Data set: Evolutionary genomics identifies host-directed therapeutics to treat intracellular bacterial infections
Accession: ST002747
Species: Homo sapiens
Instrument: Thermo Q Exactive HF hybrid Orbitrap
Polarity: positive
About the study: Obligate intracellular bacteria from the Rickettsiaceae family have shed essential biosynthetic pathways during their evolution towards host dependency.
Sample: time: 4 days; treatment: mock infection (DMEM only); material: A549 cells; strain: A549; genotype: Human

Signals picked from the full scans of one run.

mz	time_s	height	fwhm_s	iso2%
464.722	85	4.6e5	5	-
366.798	85	3.4e5	4	-
246.862	85	9.2e5	5	-
173.078	85	6.6e5	3	-
304.902	85	4.4e5	2	-
80.049	85	2.5e6	3	-
96.044	85	1.1e6	2	-
138.091	85	1.0e6	3	-
123.440	85	9.3e5	2	-
122.672	85	8.6e5	2	-
409.937	85	6.5e5	2	-
357.823	85	5.7e5	5	-
291.885	85	4.9e5	5	-
320.884	85	4.7e5	14	-
98.514	85	4.4e5	3	-
105.045	85	4.0e5	3	-
300.920	85	3.9e5	5	-
313.928	85	2.9e5	5	-
264.007	86	2.5e6	2	-
326.920	86	1.9e6	6	-
318.886	86	1.8e6	8	-
119.060	86	1.5e6	2	-
285.893	86	1.5e6	5	-
157.035	86	1.4e6	2	-
178.946	86	1.1e6	3	-
266.007	86	1.1e6	2	-
332.911	86	9.4e5	6	-
133.097	86	8.0e5	2	-
290.269	86	7.5e5	7	-
364.798	86	7.2e5	4	-
78.034	86	6.6e5	2	-
164.082	86	5.4e5	3	-
195.157	86	5.0e5	6	-
303.904	86	4.9e5	6	-
398.326	86	4.4e5	3	-
219.174	86	4.3e5	11	-
198.177	86	3.8e5	12	-
141.066	86	3.5e5	6	-
63.998	86	3.4e5	3	-
222.980	86	3.0e5	2	-
61.011	86	2.6e5	3	-
327.918	86	1.7e6	5	-
389.203	86	1.3e6	4	-
118.086	86	9.7e5	8	-
120.048	86	5.8e5	2	-
215.088	86	5.1e5	3	-
184.989	86	4.7e5	7	-
227.139	86	4.6e5	6	-
204.098	86	4.4e5	4	-
103.131	86	4.2e5	8	-
409.820	86	4.1e5	5	-
92.037	86	2.9e5	13	-
214.101	87	7.9e5	3	-
91.054	87	3.2e5	2	-
159.030	87	2.6e5	5	-
219.097	87	7.0e5	2	-
80.021	87	6.6e5	4	-
372.311	87	6.2e5	3	-
395.795	87	2.5e5	2	-
277.860	87	2.5e5	4	-
83.060	87	2.1e6	10	-
88.112	87	9.4e5	9	-
132.102	87	8.7e5	23	-
157.170	87	7.6e5	7	-
227.175	87	5.4e5	4	-
286.310	87	3.6e5	2	-
145.954	87	2.7e5	4	-
210.058	88	3.4e5	8	-
106.032	89	1.3e6	3	-
274.274	89	9.5e5	7	-
182.995	89	5.2e5	3	-
149.023	89	4.1e5	4	-
125.107	89	3.4e5	5	-
147.984	89	3.3e5	6	-
370.295	89	5.2e5	3	-
185.983	89	2.9e5	3	-
158.154	89	2.8e5	4	-
314.146	89	2.7e5	2	-
199.180	89	2.6e5	3	-
134.081	89	2.5e5	2	-
114.066	90	4.6e5	12	-
73.089	90	3.1e5	2	-
170.985	90	4.3e5	4	-
180.022	90	3.7e5	6	-
359.946	91	4.9e5	7	-
180.159	91	4.8e5	5	-
61.040	91	1.5e6	12	-
103.956	91	6.4e5	15	-
208.154	91	5.2e5	3	-
251.185	91	3.5e5	6	-
295.287	92	1.0e6	4	-
183.982	92	2.9e5	7	-
144.175	93	4.6e5	6	-
129.743	93	1.1e6	5	-
213.983	93	7.6e5	18	-
77.039	93	3.2e5	8	-
104.071	93	5.5e5	3	-
192.138	93	4.3e5	42	-
107.070	93	3.9e5	5	-
105.954	94	4.7e5	10	-
130.130	94	2.8e6	5	-
130.135	94	9.0e5	5	-
341.924	94	2.7e5	4	-
198.177	95	3.5e5	8	-
109.022	96	3.2e5	8	-
185.989	96	3.2e5	4	-
130.170	96	2.5e6	2	-
93.074	97	5.1e5	22	-
70.065	97	3.2e5	6	-
110.522	97	5.0e5	3	-
121.966	97	4.3e5	10	-
130.173	97	1.3e6	6	-
130.054	97	6.0e5	3	-
93.045	97	5.0e5	16	-
129.958	97	4.9e5	6	-
102.091	97	3.4e5	9	-
174.953	98	1.0e6	20	-
114.066	98	5.8e5	10	-
131.930	98	4.6e5	12	-
212.074	98	4.4e5	9	-
228.196	98	3.9e5	7	-
188.978	98	3.5e5	2	-
219.174	99	2.9e5	4	-
130.169	99	1.9e6	5	-
72.044	99	8.7e5	8	-
328.041	99	7.2e5	11	-
333.020	100	5.4e5	4	-
149.023	100	5.3e5	8	-
296.135	100	1.4e6	6	-
140.054	100	1.0e6	18	-
130.126	100	4.4e5	5	-
92.037	100	3.2e5	3	-
130.175	101	1.7e6	2	-
180.159	101	4.3e5	8	-
116.082	101	3.6e5	4	-
75.055	101	2.6e5	5	-
130.145	101	1.6e6	3	-
268.202	101	1.0e6	13	-
113.115	101	5.1e5	20	-
212.149	102	1.7e6	9	-
130.172	102	1.5e6	10	-
87.055	102	8.6e5	3	-
110.522	102	4.8e5	9	-
324.274	102	4.1e5	4	-
72.081	103	8.5e5	5	-
111.020	103	6.9e5	2	-
130.577	103	2.7e6	2	-
129.742	103	2.6e6	2	-
130.146	103	2.1e6	6	-
299.912	103	1.1e6	7	-
89.060	103	5.4e5	13	-
131.168	104	9.7e5	2	-
325.321	104	5.1e5	8	-
73.089	105	6.3e5	8	-
239.149	105	1.0e6	9	-
256.175	105	1.0e6	8	-
86.097	105	7.5e5	14	-
132.169	106	5.9e5	13	-
73.089	107	5.8e5	3	-
132.159	107	6.8e5	19	-
198.978	107	5.6e5	36	-
215.088	107	4.5e5	17	-
129.742	108	1.4e6	4	-
130.966	108	8.2e5	36	-
140.996	108	5.3e5	8	-
300.202	108	6.8e5	9	-
201.976	109	2.3e6	35	-
136.062	109	1.7e6	4	-
213.983	109	4.7e5	20	-
203.971	109	8.3e5	37	-
316.903	109	7.8e5	23	-
143.959	109	4.0e5	13	-
158.949	109	1.3e6	36	-
197.980	109	1.0e6	38	-
200.979	109	5.6e5	31	-
128.951	109	5.6e5	24	-
147.984	109	2.6e5	24	-
214.101	110	4.5e5	3	-
95.049	110	2.9e5	31	-
74.096	110	2.7e6	12	-
122.096	111	1.6e6	6	-
130.188	111	5.3e5	3	-
140.961	111	2.5e5	2	-
176.959	111	3.8e5	28	-
100.076	113	2.8e6	3	-
136.062	113	1.9e6	8	-
113.964	113	1.4e6	8	-
120.081	113	1.2e6	7	-
415.011	113	5.0e5	7	-
344.228	113	3.3e5	4	-
116.082	113	2.8e5	23	-
206.102	113	2.7e5	36	-
74.523	113	3.2e5	9	-
243.002	113	3.6e5	29	-
107.070	113	2.5e5	23	-
171.993	115	9.5e5	22	-
128.143	115	6.4e5	10	-
129.139	115	4.0e5	8	-
140.996	115	3.7e5	51	-
196.159	115	2.7e5	7	-
150.055	116	2.1e6	25	-
140.962	116	3.1e5	19	-
100.076	117	2.8e6	4	-
130.086	118	2.6e5	10	-
98.512	118	1.5e6	11	-
184.061	118	2.7e5	9	-
250.093	119	8.4e5	7	-
74.096	119	2.6e6	4	-
241.002	119	2.1e6	35	-
61.040	119	1.6e6	27	-
83.060	119	1.3e6	5	-
246.243	120	3.4e5	13	-
77.039	120	2.7e5	2	-
74.096	122	2.5e6	3	-
160.097	122	5.7e5	7	-
106.086	122	3.6e5	24	-
87.055	122	2.7e5	16	-
61.040	123	1.4e6	3	-
116.071	123	1.3e6	16	-
72.044	123	2.6e5	27	-
77.039	125	3.1e5	5	-
322.991	125	5.6e5	43	-
116.071	127	1.1e6	3	-
233.112	128	3.6e5	42	-
74.096	128	2.5e6	3	-
83.060	128	1.3e6	3	-
146.081	128	8.7e5	6	-
86.060	128	7.9e5	7	-
350.010	129	1.1e6	27	-
139.988	129	9.0e5	52	-
61.040	130	1.4e6	5	-
116.143	130	5.5e5	45	-
74.096	130	2.5e6	6	-
98.512	131	1.2e6	2	-
134.081	132	9.2e5	18	-
83.060	132	1.3e6	9	-
275.124	132	2.9e5	8	-
214.077	134	5.8e5	62	-
214.080	134	4.8e5	12	-
77.039	134	3.0e5	7	-
98.512	134	1.2e6	6	-
61.040	135	1.3e6	5	-
281.095	135	5.0e5	12	-
214.099	135	4.6e5	24	-
316.212	135	4.1e5	8	-
233.106	135	3.7e5	9	-
272.185	137	3.1e5	12	-
328.041	137	5.6e5	40	-
156.065	137	6.1e5	6	-
216.069	137	4.0e5	25	-
174.076	137	4.0e5	7	-
333.020	137	3.1e5	36	-
519.103	137	3.0e5	19	-
324.988	137	2.6e5	33	-
94.065	137	2.5e5	75	-
77.039	138	3.3e5	5	-
96.044	139	2.4e5	23	-
128.071	139	4.0e5	8	-
142.134	140	2.4e6	6	-
72.044	140	2.5e5	8	-
74.096	140	2.5e6	10	-
80.049	140	1.7e6	5	-
61.040	140	1.5e6	9	-
462.081	140	2.6e5	11	-
200.996	141	3.2e5	25	-
196.159	141	2.8e5	58	-
271.020	141	5.2e5	38	-
74.060	141	4.8e5	5	-
177.073	141	3.4e5	11	-
143.137	141	2.7e5	5	-
77.039	142	3.1e5	3	-
84.081	142	9.6e5	34	-
142.134	143	2.5e6	5	-
118.086	143	4.3e5	109	-
252.109	143	3.0e5	8	-
77.039	144	2.7e5	2	-
287.889	144	2.6e5	22	-
80.049	145	1.4e6	4	-
355.063	145	3.4e5	18	-
61.040	146	1.5e6	4	-
77.039	146	2.5e5	2	-
74.096	147	2.4e6	7	-
110.020	147	2.0e6	11	-
83.060	147	1.3e6	2	-
144.138	147	1.0e6	21	-
113.964	147	9.1e5	54	-
321.069	147	4.7e5	17	-
328.915	147	4.2e5	22	-
280.042	148	4.0e5	16	-
471.104	148	3.3e5	9	-
95.086	148	2.9e5	29	-
60.045	150	1.2e6	20	-
214.101	150	4.7e5	9	-
136.112	150	3.3e5	11	-
77.039	150	2.9e5	8	-
74.096	151	2.3e6	1	-
61.040	151	1.6e6	2	-
84.081	151	8.6e5	7	-
83.060	151	1.2e6	6	-
102.091	151	2.5e5	50	-
196.180	151	2.5e5	20	-
98.512	152	9.9e5	11	-
190.053	153	1.4e6	16	6
187.144	153	3.8e5	9	-
104.053	153	3.3e5	5	-
214.101	154	4.6e5	3	-
147.047	154	8.0e5	6	-
176.091	154	4.2e5	5	-
74.096	155	2.5e6	5	-
110.020	155	1.5e6	5	-
214.080	156	3.7e5	12	-
84.081	156	7.6e5	2	-
60.045	158	1.1e6	2	-
83.060	158	1.3e6	5	-
88.076	158	7.4e5	51	-
201.991	159	2.2e6	16	-
80.049	159	1.5e6	19	-
191.962	159	7.3e5	15	-
189.160	159	4.9e5	7	-
177.073	159	4.1e5	10	-
86.096	159	2.4e6	5	-
83.060	159	1.3e6	3	-
160.964	159	5.5e5	17	-
125.107	159	3.3e5	18	-
214.101	162	5.4e5	9	-
77.039	162	3.8e5	4	-
98.512	162	8.5e5	5	-
177.073	162	5.7e5	4	-
193.959	163	2.8e5	13	-
233.112	163	3.3e5	2	-
178.078	164	3.6e5	18	-
176.065	164	6.3e5	12	-
110.020	165	1.5e6	25	-
83.060	165	1.2e6	3	-
77.039	165	3.3e5	3	-
60.045	166	1.0e6	7	21
114.055	166	8.1e5	10	-
132.066	166	7.5e5	9	-
176.083	166	7.5e5	19	-
179.073	166	3.7e5	20	-
176.062	166	2.8e5	12	-
176.085	166	3.0e5	20	-
128.143	167	2.6e5	10	-
176.030	167	2.8e5	11	-
176.065	168	7.9e5	14	-
210.114	168	3.7e5	8	-
80.049	168	1.3e6	2	-
176.116	169	2.7e5	19	-
132.102	169	1.1e6	16	-
77.039	169	3.2e5	7	-
100.076	171	2.6e6	5	-
74.096	171	2.6e6	8	-
159.047	171	1.9e6	21	-
87.026	171	1.1e6	21	-
60.045	171	1.1e6	5	-
331.063	171	8.3e5	12	-
130.068	171	7.3e5	22	-
310.147	171	6.9e5	9	-
177.073	171	6.5e5	8	-
414.083	171	6.5e5	15	-
336.143	171	4.2e5	7	-
309.151	171	3.1e5	12	-
335.147	171	2.7e5	8	-
123.096	171	3.1e5	10	-
214.100	171	6.0e5	12	-
176.067	172	6.3e5	5	-
83.060	173	1.3e6	10	-
245.186	173	7.4e5	13	-
100.076	173	2.7e6	4	-
80.049	173	1.5e6	7	-
114.091	173	1.2e6	38	-
177.073	173	5.8e5	5	-
211.133	173	5.6e5	156	-
168.065	173	4.4e5	118	-
196.179	173	2.4e5	12	-
74.096	174	2.3e6	3	-
103.131	174	1.4e6	4	-
110.065	174	1.9e6	7	-
321.069	174	6.9e5	14	-
423.105	175	1.0e6	10	-
60.045	175	1.1e6	8	-
77.039	175	2.9e5	2	-
110.065	176	1.7e6	3	-
138.091	176	1.1e6	10	-
146.154	176	1.1e6	17	-
72.081	176	1.1e6	11	-
280.042	176	5.2e5	14	-
123.055	177	2.0e6	7	-
103.131	177	1.7e6	5	-
80.049	177	1.6e6	4	-
83.060	177	1.2e6	4	-
84.081	177	1.1e6	29	-
77.039	177	2.5e5	3	-
135.101	178	6.4e5	5	-
112.112	180	2.4e6	4	-
61.040	180	1.8e6	3	-
83.060	181	1.4e6	2	-
130.068	181	3.2e5	4	-
233.081	181	2.5e5	9	-
138.091	181	5.9e5	7	-
